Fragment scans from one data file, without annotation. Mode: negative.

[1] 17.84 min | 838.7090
>30%	64.4696; 79.4514; 91.3248; 91.4525; 304.8791; 316.7264; 417.4346
10-30%	63.3496; 77.7449

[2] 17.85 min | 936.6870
>30%	78.9586; 93.0263; 96.9696; 180.0412; 578.4482; 650.6799; 668.6804; 686.6995; 704.7159

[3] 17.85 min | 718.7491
>30%	72.4077; 77.3942; 80.5656; 91.4227; 163.2047; 304.5862; 415.5732; 716.7690

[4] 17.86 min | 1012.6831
>30%	96.9696; 620.7607; 718.7548; 740.9188; 866.6424

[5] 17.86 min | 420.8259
>30%	64.7659; 143.7258; 181.9472; 397.7859

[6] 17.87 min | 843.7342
>30%	78.9589; 96.9695; 176.9356; 216.9283
10-30%	82.9927; 281.3145

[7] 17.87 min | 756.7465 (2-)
>30%	176.9379; 198.9181; 204.6610; 216.9288; 802.2831; 848.2298; 940.6124

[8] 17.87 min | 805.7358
>30%	96.9696; 198.9184
10-30%	69.0782; 73.9166; 77.9026; 78.9588; 79.0040; 152.8797; 176.9357; 194.9468; 216.9285; 265.2141; 322.9632; 572.7021

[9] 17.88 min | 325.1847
>30%	325.1846
<10%	62.8858; 89.9415; 162.0623; 183.0117; 200.1974; 254.2617; 278.2325

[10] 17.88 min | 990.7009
>30%	96.9697; 194.9462; 598.7889; 629.7488; 696.7778; 864.3477; 866.6158
10-30%	77.0777; 149.8650; 476.8734

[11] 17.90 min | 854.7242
>30%	96.9696; 216.9296
10-30%	78.9587; 186.0209; 198.9168; 388.0532; 502.2961; 513.3545; 747.8162

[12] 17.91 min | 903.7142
>30%	96.9699; 216.9277
10-30%	78.9585; 176.9365; 194.9475; 198.9184; 726.7452; 737.4844

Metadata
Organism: Homo sapiens
MS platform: Thermo Q Exactive Orbitrap
This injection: material: LNCaP AI cells; method: negative polarity, reversed-phase C18; extract: butanol-methanol (1:1); strain: LNCaP AI; chromatography: Reversed phase; Acquity CSH C18 (100 x 2.1mm, 1.7um)
Study: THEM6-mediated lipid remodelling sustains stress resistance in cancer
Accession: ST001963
